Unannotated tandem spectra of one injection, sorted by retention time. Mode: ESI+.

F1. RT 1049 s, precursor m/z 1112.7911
629.496 : 52 | 643.427 : 184 | 647.366 : 116 | 661.374 : 1000 | 675.405 : 49 | 766.762 : 47 | 947.713 : 47 | 1094.862 : 267

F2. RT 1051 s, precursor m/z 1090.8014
558.470 : 62 | 591.472 : 61 | 609.392 : 437 | 627.416 : 1000 | 645.587 : 28 | 959.855 : 53 | 1054.845 : 272 | 1072.884 : 863

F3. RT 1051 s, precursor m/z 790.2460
132.101 : 233 | 135.115 : 48 | 184.073 : 1000 | 214.950 : 58 | 243.281 : 53 | 245.151 : 45 | 257.748 : 50 | 355.078 : 66 | 506.314 : 64 | 591.196 : 53 | 627.912 : 57 | 772.488 : 77

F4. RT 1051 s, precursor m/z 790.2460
281.061 : 149 | 355.059 : 216 | 371.076 : 146 | 429.087 : 419 | 445.011 : 142 | 503.126 : 792 | 519.123 : 95 | 633.628 : 86 | 740.425 : 202 | 741.195 : 597 | 754.899 : 324 | 771.694 : 377 | 772.633 : 1000 | 773.543 : 88

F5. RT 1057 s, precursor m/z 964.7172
381.149 : 81 | 547.613 : 64 | 548.589 : 83 | 549.630 : 79 | 565.597 : 480 | 566.610 : 967 | 567.567 : 1000 | 686.392 : 64 | 755.610 : 49 | 756.632 : 91 | 757.548 : 162 | 946.081 : 89 | 946.806 : 400 | 947.728 : 183

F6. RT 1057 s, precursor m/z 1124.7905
177.212 : 63 | 314.207 : 75 | 355.192 : 65 | 533.430 : 152 | 555.426 : 66 | 618.517 : 266 | 627.310 : 65 | 643.377 : 153 | 646.523 : 76 | 755.602 : 65 | 827.273 : 79 | 980.597 : 89 | 1047.966 : 64 | 1124.805 : 1000

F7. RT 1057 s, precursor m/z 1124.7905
592.346 : 41 | 625.439 : 57 | 629.404 : 25 | 643.411 : 458 | 647.526 : 31 | 661.429 : 1000 | 959.876 : 31 | 1106.863 : 236

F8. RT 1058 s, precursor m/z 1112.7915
592.394 : 44 | 625.472 : 40 | 643.419 : 426 | 657.478 : 51 | 661.421 : 1000 | 675.470 : 127 | 947.747 : 35 | 1094.756 : 263

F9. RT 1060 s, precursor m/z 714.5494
95.085 : 23 | 104.107 : 208 | 109.101 : 28 | 166.062 : 26 | 168.078 : 51 | 184.073 : 1000 | 312.327 : 36 | 452.312 : 58 | 490.331 : 25 | 573.498 : 46 | 660.607 : 31 | 678.621 : 56 | 695.637 : 23 | 696.645 : 86

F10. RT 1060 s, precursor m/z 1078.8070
609.413 : 197 | 627.455 : 1000 | 628.204 : 20 | 641.560 : 36 | 929.873 : 23 | 947.829 : 36 | 1010.693 : 23 | 1042.860 : 26 | 1043.701 : 22 | 1046.883 : 30 | 1060.827 : 320 | 1061.685 : 58 | 1078.820 : 379

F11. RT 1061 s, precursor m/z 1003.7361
565.582 : 48 | 725.387 : 113 | 935.625 : 43 | 943.426 : 50 | 945.708 : 140 | 949.889 : 44 | 957.484 : 49 | 967.102 : 60 | 967.837 : 147 | 968.779 : 63 | 971.742 : 138 | 984.865 : 244 | 985.775 : 1000 | 986.746 : 119

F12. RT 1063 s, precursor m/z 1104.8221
591.680 : 33 | 609.386 : 264 | 627.435 : 1000 | 628.118 : 43 | 641.388 : 36 | 973.935 : 31 | 1046.887 : 378 | 1068.879 : 65 | 1086.810 : 445

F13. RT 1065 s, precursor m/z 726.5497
471.492 : 35 | 489.470 : 36 | 546.536 : 102 | 567.515 : 50 | 584.629 : 28 | 585.573 : 358 | 665.762 : 26 | 668.595 : 38 | 683.516 : 66 | 689.818 : 31 | 690.697 : 151 | 707.838 : 277 | 708.665 : 1000 | 709.509 : 81

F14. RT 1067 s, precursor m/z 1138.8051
592.487 : 44 | 625.380 : 75 | 643.425 : 480 | 657.474 : 125 | 661.438 : 1000 | 675.465 : 278 | 679.350 : 21 | 955.786 : 22 | 973.760 : 34 | 1080.887 : 32 | 1120.917 : 293

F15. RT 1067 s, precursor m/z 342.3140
123.144 : 93 | 212.235 : 82 | 221.096 : 153 | 246.134 : 109 | 247.012 : 110 | 282.339 : 79 | 286.221 : 276 | 296.298 : 271 | 297.275 : 190 | 298.256 : 114 | 300.010 : 103 | 314.326 : 95 | 324.368 : 1000 | 325.280 : 514

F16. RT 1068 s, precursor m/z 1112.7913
592.435 : 53 | 625.433 : 53 | 629.483 : 84 | 643.420 : 488 | 647.448 : 125 | 657.447 : 51 | 661.390 : 1000 | 675.461 : 119 | 679.417 : 30 | 929.766 : 21 | 947.719 : 38 | 1094.929 : 287

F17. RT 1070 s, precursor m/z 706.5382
184.014 : 1000 | 429.376 : 35 | 565.546 : 146 | 670.683 : 29 | 687.736 : 77 | 688.780 : 327 | 689.558 : 759

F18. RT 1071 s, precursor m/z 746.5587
183.983 : 1000 | 185.001 : 271 | 186.012 : 110 | 522.433 : 24 | 704.779 : 29 | 727.680 : 51 | 728.631 : 155

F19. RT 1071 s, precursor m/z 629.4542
195.050 : 316 | 215.151 : 30 | 301.181 : 50 | 329.173 : 73 | 434.317 : 71 | 543.375 : 1000 | 544.029 : 54 | 583.505 : 36 | 592.874 : 35 | 593.565 : 77 | 601.436 : 83 | 610.811 : 59 | 611.461 : 944 | 612.298 : 38

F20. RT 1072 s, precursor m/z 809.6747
112.101 : 53 | 159.115 : 53 | 184.073 : 1000 | 185.076 : 286 | 186.077 : 164 | 255.233 : 82 | 284.259 : 59 | 446.446 : 64 | 461.896 : 54 | 510.758 : 49 | 510.814 : 59 | 527.316 : 70

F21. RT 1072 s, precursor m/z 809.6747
184.058 : 50 | 346.253 : 44 | 360.359 : 32 | 471.488 : 49 | 656.553 : 37 | 696.553 : 1000 | 707.669 : 49 | 728.596 : 290 | 751.619 : 52 | 766.875 : 37 | 773.686 : 80 | 777.607 : 51 | 791.673 : 870 | 792.580 : 125

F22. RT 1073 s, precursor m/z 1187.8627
310.210 : 88 | 547.343 : 86 | 609.246 : 70 | 885.749 : 94 | 1058.006 : 71 | 1117.365 : 124 | 1129.175 : 150 | 1129.953 : 167 | 1134.080 : 98 | 1151.829 : 164 | 1155.938 : 153 | 1159.809 : 86 | 1169.927 : 1000 | 1170.995 : 106

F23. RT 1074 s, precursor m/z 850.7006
571.256 : 27 | 572.402 : 30 | 688.752 : 47 | 696.587 : 69 | 705.721 : 46 | 792.716 : 30 | 806.709 : 32 | 814.632 : 79 | 815.517 : 55 | 818.728 : 26 | 822.701 : 42 | 832.113 : 66 | 832.757 : 1000 | 833.607 : 157

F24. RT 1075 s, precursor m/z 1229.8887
725.604 : 78 | 729.756 : 169 | 761.771 : 97 | 793.668 : 76 | 817.911 : 82 | 852.710 : 112 | 868.263 : 82 | 919.623 : 76 | 1084.839 : 128 | 1186.067 : 132 | 1193.804 : 139 | 1194.784 : 123 | 1198.122 : 90 | 1211.973 : 1000

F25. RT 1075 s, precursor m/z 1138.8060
187.112 : 62 | 250.176 : 60 | 285.125 : 61 | 296.197 : 74 | 379.122 : 60 | 443.482 : 67 | 502.281 : 69 | 547.449 : 200 | 614.528 : 76 | 625.368 : 61 | 632.535 : 142 | 643.382 : 94 | 660.504 : 74 | 1138.806 : 1000

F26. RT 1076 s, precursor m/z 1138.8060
592.474 : 48 | 625.439 : 55 | 643.436 : 469 | 657.562 : 21 | 661.434 : 1000 | 675.556 : 51 | 679.564 : 31 | 955.752 : 22 | 973.816 : 39 | 1080.900 : 57 | 1120.846 : 250

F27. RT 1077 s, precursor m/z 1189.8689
561.581 : 66 | 777.708 : 69 | 911.715 : 85 | 1107.832 : 88 | 1121.913 : 53 | 1127.828 : 78 | 1129.797 : 57 | 1141.746 : 78 | 1143.853 : 58 | 1146.060 : 75 | 1154.012 : 170 | 1157.840 : 140 | 1171.913 : 1000 | 1172.674 : 72

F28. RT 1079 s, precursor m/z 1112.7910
592.498 : 63 | 625.450 : 63 | 629.414 : 98 | 643.407 : 467 | 647.493 : 214 | 661.361 : 1000 | 675.470 : 32 | 679.435 : 40 | 722.681 : 39 | 766.696 : 56 | 929.876 : 32 | 947.753 : 46 | 1080.849 : 32 | 1094.850 : 383

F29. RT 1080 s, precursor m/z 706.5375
184.046 : 1000 | 429.371 : 25 | 687.676 : 44 | 688.646 : 130 | 689.540 : 361

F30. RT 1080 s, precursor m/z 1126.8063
625.455 : 30 | 643.360 : 213 | 661.385 : 1000 | 662.389 : 25 | 675.423 : 36 | 961.869 : 21 | 1108.879 : 138 | 1126.820 : 412

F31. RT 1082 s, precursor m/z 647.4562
339.275 : 171 | 381.373 : 26 | 383.413 : 25 | 395.294 : 79 | 401.245 : 48 | 535.376 : 146 | 563.441 : 51 | 591.393 : 1000 | 592.057 : 35 | 619.492 : 188 | 629.532 : 51

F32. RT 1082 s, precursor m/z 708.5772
184.020 : 202 | 185.034 : 40 | 409.416 : 21 | 454.438 : 369 | 455.429 : 34 | 472.424 : 1000 | 473.398 : 74 | 567.562 : 63 | 689.694 : 53 | 690.688 : 152 | 691.602 : 28

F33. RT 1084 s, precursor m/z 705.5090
364.338 : 114 | 411.413 : 81 | 535.538 : 70 | 536.554 : 147 | 549.590 : 151 | 550.591 : 722 | 631.657 : 264 | 637.323 : 59 | 647.492 : 404 | 649.647 : 78 | 669.606 : 111 | 686.678 : 385 | 687.605 : 1000 | 688.488 : 125

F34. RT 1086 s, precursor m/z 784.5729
183.984 : 1000 | 185.004 : 265 | 186.002 : 95 | 594.661 : 37 | 748.694 : 20 | 766.566 : 116

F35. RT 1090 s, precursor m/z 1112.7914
173.129 : 77 | 314.209 : 86 | 424.411 : 72 | 496.311 : 60 | 521.428 : 130 | 574.288 : 52 | 588.507 : 68 | 606.522 : 265 | 625.371 : 113 | 643.378 : 78 | 664.950 : 50 | 690.623 : 54 | 722.640 : 146 | 1112.785 : 1000

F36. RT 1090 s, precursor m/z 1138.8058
173.128 : 99 | 201.123 : 59 | 330.183 : 60 | 432.417 : 67 | 450.430 : 95 | 478.427 : 59 | 547.446 : 148 | 614.519 : 92 | 625.381 : 72 | 632.533 : 240 | 643.381 : 182 | 660.532 : 71 | 661.386 : 73 | 1138.802 : 1000

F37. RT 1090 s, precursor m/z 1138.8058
592.428 : 43 | 625.474 : 58 | 643.442 : 497 | 657.538 : 44 | 661.428 : 1000 | 662.095 : 23 | 675.456 : 70 | 955.784 : 21 | 973.922 : 29 | 1120.910 : 211

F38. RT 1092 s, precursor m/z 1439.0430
1263.133 : 1000 | 1264.162 : 867

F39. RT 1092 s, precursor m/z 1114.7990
626.484 : 37 | 627.422 : 38 | 643.491 : 201 | 644.464 : 482 | 645.463 : 305 | 661.454 : 435 | 662.453 : 1000 | 663.423 : 735 | 949.916 : 48 | 1001.925 : 45 | 1046.839 : 48 | 1070.813 : 40 | 1078.977 : 47 | 1096.871 : 551

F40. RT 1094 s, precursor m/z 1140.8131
593.389 : 59 | 594.428 : 32 | 626.415 : 63 | 627.356 : 38 | 643.501 : 287 | 644.421 : 434 | 645.432 : 323 | 661.439 : 439 | 662.447 : 1000 | 663.449 : 642 | 675.492 : 35 | 676.527 : 52 | 975.966 : 63 | 1122.843 : 512

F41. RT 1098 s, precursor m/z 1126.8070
592.370 : 40 | 625.478 : 59 | 643.466 : 485 | 657.467 : 94 | 661.441 : 1000 | 662.325 : 26 | 675.462 : 213 | 679.409 : 21 | 961.874 : 35 | 1108.870 : 318

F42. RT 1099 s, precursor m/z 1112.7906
592.340 : 51 | 625.398 : 52 | 643.375 : 464 | 661.386 : 1000 | 679.436 : 20 | 947.707 : 35 | 1094.795 : 195

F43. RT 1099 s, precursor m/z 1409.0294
1233.116 : 1000 | 1234.112 : 818

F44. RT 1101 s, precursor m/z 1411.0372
1233.384 : 192 | 1234.140 : 1000 | 1235.114 : 701 | 1236.056 : 174

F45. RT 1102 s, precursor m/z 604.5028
227.256 : 63 | 265.226 : 166 | 283.232 : 63 | 321.312 : 62 | 339.220 : 104 | 375.368 : 136 | 376.342 : 101 | 544.529 : 275 | 545.552 : 91 | 568.588 : 111 | 569.557 : 67 | 585.601 : 205 | 586.560 : 1000 | 587.608 : 287

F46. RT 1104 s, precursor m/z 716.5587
184.045 : 873 | 554.574 : 317 | 561.545 : 1000 | 562.179 : 31 | 574.607 : 22 | 575.584 : 70 | 662.637 : 23 | 680.671 : 56 | 697.656 : 174 | 698.684 : 610 | 699.656 : 22

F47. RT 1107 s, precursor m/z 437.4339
109.095 : 58 | 111.100 : 50 | 123.055 : 39 | 125.148 : 32 | 137.049 : 39 | 151.053 : 37 | 165.137 : 26 | 305.297 : 25 | 319.398 : 24 | 345.425 : 26 | 363.335 : 22 | 391.389 : 22 | 401.430 : 508 | 419.399 : 1000

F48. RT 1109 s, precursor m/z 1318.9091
651.767 : 168 | 791.688 : 164 | 805.802 : 160 | 879.709 : 177 | 900.898 : 181 | 930.885 : 174 | 997.996 : 250 | 1019.882 : 164 | 1051.728 : 231 | 1180.132 : 210 | 1257.181 : 236 | 1283.177 : 599 | 1300.032 : 161 | 1301.124 : 1000

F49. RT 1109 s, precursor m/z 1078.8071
201.123 : 321 | 296.196 : 380 | 314.207 : 281 | 397.244 : 268 | 424.414 : 375 | 452.407 : 309 | 478.299 : 290 | 496.312 : 315 | 521.429 : 817 | 591.385 : 395 | 606.519 : 667 | 609.396 : 1000 | 627.407 : 270 | 634.515 : 385

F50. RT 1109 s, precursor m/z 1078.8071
558.462 : 52 | 591.434 : 49 | 609.477 : 460 | 627.438 : 1000 | 628.112 : 44 | 645.484 : 20 | 929.765 : 37 | 947.790 : 62 | 965.800 : 23 | 1060.844 : 277

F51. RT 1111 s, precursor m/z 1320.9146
371.309 : 188 | 536.386 : 239 | 855.798 : 315 | 948.854 : 266 | 955.868 : 188 | 956.640 : 343 | 986.024 : 229 | 1148.019 : 326 | 1161.015 : 239 | 1189.016 : 209 | 1201.762 : 351 | 1285.864 : 209 | 1288.769 : 430 | 1302.994 : 1000

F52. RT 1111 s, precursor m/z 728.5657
95.085 : 31 | 109.101 : 31 | 168.078 : 25 | 184.073 : 1000 | 302.283 : 54 | 303.286 : 71 | 362.305 : 48 | 363.308 : 63 | 551.500 : 115 | 569.511 : 179 | 587.521 : 151

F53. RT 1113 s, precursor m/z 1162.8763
214.874 : 133 | 296.194 : 164 | 427.287 : 126 | 478.302 : 142 | 478.427 : 154 | 496.313 : 259 | 547.444 : 429 | 591.385 : 290 | 609.396 : 1000 | 627.399 : 321 | 632.523 : 142 | 660.532 : 163 | 692.198 : 129 | 1037.602 : 121

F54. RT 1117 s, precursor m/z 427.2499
164.985 : 44 | 179.001 : 210 | 180.980 : 37 | 194.996 : 159 | 197.011 : 36 | 210.990 : 48 | 247.063 : 256 | 261.079 : 98 | 263.058 : 128 | 265.073 : 84 | 277.074 : 32 | 279.089 : 57 | 329.141 : 54 | 427.250 : 1000

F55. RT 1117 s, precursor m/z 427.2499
165.097 : 87 | 178.959 : 506 | 194.952 : 147 | 247.027 : 780 | 261.036 : 917 | 263.024 : 177 | 265.079 : 55 | 277.019 : 128 | 279.094 : 99 | 329.112 : 1000 | 345.219 : 98 | 347.128 : 166 | 408.391 : 67 | 409.379 : 548

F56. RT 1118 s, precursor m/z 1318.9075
621.654 : 489 | 665.768 : 597 | 847.952 : 562 | 891.955 : 451 | 901.951 : 740 | 934.801 : 663 | 1001.834 : 779 | 1051.929 : 535 | 1122.400 : 588 | 1151.064 : 455 | 1161.867 : 1000 | 1181.828 : 585 | 1230.051 : 567 | 1256.717 : 474

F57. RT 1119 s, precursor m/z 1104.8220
478.212 : 25 | 496.270 : 24 | 558.402 : 48 | 591.434 : 52 | 609.380 : 452 | 627.395 : 1000 | 628.366 : 21 | 645.395 : 29 | 955.759 : 24 | 973.818 : 68 | 1086.900 : 255

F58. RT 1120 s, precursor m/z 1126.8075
592.350 : 37 | 625.404 : 54 | 643.418 : 520 | 661.406 : 1000 | 662.126 : 45 | 675.371 : 24 | 679.465 : 23 | 961.831 : 32 | 1108.859 : 162

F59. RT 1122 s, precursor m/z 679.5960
151.992 : 39 | 183.998 : 49 | 338.253 : 1000 | 339.269 : 88 | 356.323 : 52 | 366.274 : 132 | 397.332 : 191 | 398.357 : 29 | 425.447 : 32 | 524.613 : 36 | 620.580 : 56 | 660.688 : 81 | 661.623 : 263 | 662.548 : 49

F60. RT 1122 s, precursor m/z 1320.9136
340.369 : 116 | 783.400 : 106 | 898.749 : 116 | 952.943 : 105 | 1042.570 : 117 | 1155.917 : 121 | 1202.013 : 110 | 1258.129 : 119 | 1262.457 : 133 | 1264.973 : 109 | 1271.006 : 109 | 1285.191 : 338 | 1289.176 : 271 | 1303.036 : 1000

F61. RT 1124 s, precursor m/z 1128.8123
593.468 : 46 | 626.503 : 59 | 643.424 : 229 | 644.414 : 401 | 645.408 : 312 | 658.431 : 78 | 661.436 : 507 | 662.433 : 1000 | 663.408 : 626 | 675.458 : 59 | 676.493 : 112 | 677.505 : 92 | 963.795 : 56 | 1110.896 : 492

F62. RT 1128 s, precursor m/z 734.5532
184.073 : 699 | 185.077 : 120 | 259.241 : 122 | 274.253 : 60 | 276.268 : 1000 | 278.247 : 180 | 294.278 : 108 | 374.304 : 98 | 508.486 : 138 | 524.481 : 107 | 536.481 : 239 | 538.496 : 54 | 554.492 : 114 | 556.507 : 62

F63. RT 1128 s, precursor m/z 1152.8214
606.454 : 46 | 625.412 : 27 | 639.532 : 75 | 643.407 : 204 | 657.414 : 554 | 661.413 : 381 | 675.411 : 1000 | 693.469 : 20 | 969.721 : 22 | 987.782 : 44 | 1134.856 : 367

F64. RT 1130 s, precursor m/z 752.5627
104.106 : 242 | 166.062 : 32 | 184.073 : 1000 | 466.328 : 49 | 514.327 : 24 | 752.565 : 566

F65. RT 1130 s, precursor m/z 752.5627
183.979 : 531 | 448.294 : 88 | 466.413 : 121 | 526.371 : 69 | 572.621 : 78 | 611.536 : 641 | 638.651 : 60 | 639.555 : 96 | 694.646 : 143 | 716.716 : 118 | 720.721 : 70 | 733.878 : 190 | 734.679 : 1000 | 735.609 : 141

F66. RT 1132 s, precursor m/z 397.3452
149.053 : 81 | 161.089 : 70 | 163.098 : 228 | 175.085 : 83 | 177.176 : 147 | 191.146 : 68 | 257.175 : 49 | 261.229 : 1000 | 271.149 : 68 | 275.283 : 61 | 315.279 : 59 | 339.304 : 72 | 379.362 : 227 | 397.349 : 190

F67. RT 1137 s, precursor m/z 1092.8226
243.874 : 260 | 262.715 : 240 | 328.903 : 215 | 387.654 : 270 | 553.709 : 239 | 609.399 : 558 | 620.532 : 1000 | 657.915 : 273 | 750.323 : 268 | 753.756 : 284 | 758.722 : 255 | 827.203 : 294 | 917.719 : 299 | 958.997 : 263

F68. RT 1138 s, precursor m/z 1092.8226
478.387 : 21 | 496.387 : 25 | 558.403 : 42 | 591.537 : 42 | 609.528 : 378 | 623.517 : 24 | 627.424 : 1000 | 628.178 : 27 | 641.417 : 81 | 645.532 : 36 | 943.814 : 26 | 961.765 : 62 | 979.988 : 24 | 1074.843 : 241

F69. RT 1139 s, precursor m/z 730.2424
237.047 : 129 | 575.544 : 207 | 681.158 : 1000 | 711.647 : 38 | 712.651 : 27

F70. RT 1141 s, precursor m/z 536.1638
147.065 : 224 | 149.045 : 279 | 221.084 : 120 | 223.063 : 86 | 239.094 : 22 | 281.050 : 1000 | 299.061 : 377 | 326.965 : 150 | 341.017 : 157 | 344.976 : 81 | 355.069 : 23 | 359.028 : 58 | 415.036 : 416 | 503.107 : 24

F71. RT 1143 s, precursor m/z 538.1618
147.065 : 394 | 149.044 : 514 | 151.041 : 126 | 221.084 : 145 | 281.050 : 864 | 282.051 : 412 | 283.048 : 1000 | 299.061 : 348 | 300.061 : 147 | 301.058 : 387 | 328.962 : 224 | 343.014 : 203 | 346.973 : 130 | 417.034 : 612

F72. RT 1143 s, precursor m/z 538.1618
281.035 : 81 | 282.037 : 41 | 283.031 : 103 | 505.078 : 401 | 521.086 : 1000

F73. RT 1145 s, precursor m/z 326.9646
199.036 : 89 | 201.152 : 215 | 253.051 : 93 | 271.288 : 106 | 291.222 : 112 | 295.180 : 235 | 309.363 : 1000

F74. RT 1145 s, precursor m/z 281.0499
121.101 : 156 | 133.081 : 84 | 156.099 : 159 | 161.067 : 259 | 175.190 : 296 | 206.899 : 241 | 223.102 : 354 | 225.052 : 170 | 235.230 : 288 | 236.960 : 136 | 248.914 : 133 | 263.253 : 1000 | 265.132 : 665 | 267.154 : 514

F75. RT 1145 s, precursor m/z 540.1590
147.065 : 257 | 149.044 : 318 | 149.062 : 178 | 151.041 : 236 | 281.050 : 307 | 282.051 : 276 | 283.047 : 1000 | 284.048 : 363 | 285.045 : 405 | 301.058 : 409 | 303.055 : 177 | 417.032 : 201 | 418.033 : 182 | 419.031 : 582

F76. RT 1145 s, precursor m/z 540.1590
281.002 : 23 | 282.029 : 29 | 283.002 : 101 | 283.999 : 34 | 284.995 : 54 | 506.175 : 32 | 507.113 : 375 | 523.065 : 1000 | 523.774 : 31

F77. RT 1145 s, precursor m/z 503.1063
147.065 : 586 | 149.044 : 658 | 167.055 : 34 | 221.084 : 294 | 239.094 : 39 | 281.050 : 1000 | 299.061 : 402 | 326.965 : 410 | 341.017 : 256 | 344.975 : 238 | 359.027 : 103 | 415.036 : 463

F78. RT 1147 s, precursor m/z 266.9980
250.984 : 1000

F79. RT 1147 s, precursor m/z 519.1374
221.149 : 22 | 264.264 : 39 | 280.983 : 465 | 299.022 : 85 | 415.081 : 28 | 501.494 : 51 | 503.087 : 1000

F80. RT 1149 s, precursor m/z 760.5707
184.073 : 1000 | 185.076 : 239 | 186.077 : 92 | 496.362 : 29 | 498.377 : 48 | 500.393 : 31

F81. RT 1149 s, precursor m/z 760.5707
183.997 : 1000 | 184.974 : 250 | 186.013 : 89 | 478.428 : 47 | 480.452 : 76 | 482.379 : 63 | 496.373 : 163 | 498.367 : 216 | 500.424 : 138 | 702.606 : 24 | 742.730 : 51

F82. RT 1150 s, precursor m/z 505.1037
147.065 : 837 | 149.044 : 1000 | 151.041 : 233 | 221.084 : 279 | 223.080 : 212 | 281.050 : 797 | 282.051 : 345 | 283.047 : 906 | 299.061 : 256 | 301.058 : 338 | 328.962 : 488 | 343.014 : 267 | 346.972 : 270 | 417.034 : 687

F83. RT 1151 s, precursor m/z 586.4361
418.250 : 105 | 474.312 : 1000 | 530.374 : 491 | 586.437 : 82

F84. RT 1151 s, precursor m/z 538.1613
147.065 : 322 | 149.045 : 423 | 151.041 : 112 | 221.084 : 155 | 281.050 : 840 | 282.051 : 389 | 283.048 : 1000 | 299.061 : 315 | 300.061 : 149 | 301.058 : 361 | 328.962 : 182 | 343.015 : 169 | 416.036 : 111 | 417.034 : 719

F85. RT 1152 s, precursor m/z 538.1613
281.022 : 80 | 282.037 : 38 | 283.039 : 108 | 504.211 : 24 | 505.145 : 375 | 521.103 : 1000

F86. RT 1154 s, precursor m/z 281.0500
123.093 : 76 | 147.028 : 81 | 155.164 : 143 | 161.082 : 39 | 165.117 : 158 | 184.159 : 64 | 196.144 : 58 | 221.282 : 57 | 225.108 : 188 | 238.247 : 54 | 239.164 : 53 | 253.110 : 187 | 263.249 : 1000 | 267.022 : 65

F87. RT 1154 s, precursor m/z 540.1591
147.065 : 257 | 149.045 : 318 | 149.062 : 191 | 151.041 : 237 | 281.050 : 299 | 282.050 : 292 | 283.047 : 1000 | 284.048 : 314 | 285.045 : 417 | 301.058 : 446 | 302.059 : 148 | 417.033 : 223 | 418.033 : 189 | 419.031 : 619

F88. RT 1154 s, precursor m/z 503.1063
147.065 : 559 | 149.044 : 692 | 167.055 : 50 | 221.084 : 247 | 239.094 : 46 | 281.050 : 1000 | 299.061 : 357 | 326.965 : 376 | 341.017 : 264 | 344.975 : 228 | 359.027 : 80 | 415.035 : 426

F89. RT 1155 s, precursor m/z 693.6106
116.070 : 43 | 184.073 : 126 | 185.077 : 17 | 237.221 : 11 | 352.284 : 261 | 353.287 : 17 | 366.299 : 20 | 370.295 : 16 | 380.315 : 17 | 411.357 : 62 | 693.613 : 1000

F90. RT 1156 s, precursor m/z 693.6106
184.020 : 165 | 352.270 : 1000 | 353.302 : 93 | 366.304 : 95 | 370.328 : 58 | 380.410 : 76 | 411.405 : 214 | 538.524 : 37 | 634.613 : 46 | 674.699 : 41 | 675.659 : 105

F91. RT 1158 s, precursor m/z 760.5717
129.102 : 45 | 184.073 : 1000 | 185.076 : 244 | 186.077 : 94 | 393.346 : 37 | 496.362 : 36 | 500.394 : 52 | 518.361 : 26 | 536.371 : 44

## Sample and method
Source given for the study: soil microbial community
Mass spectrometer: LTQ Orbitrap Velos Pro
Treatment: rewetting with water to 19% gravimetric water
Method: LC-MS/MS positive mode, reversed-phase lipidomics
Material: arid grassland soil
Time: 30 min after wet-up
Dataset: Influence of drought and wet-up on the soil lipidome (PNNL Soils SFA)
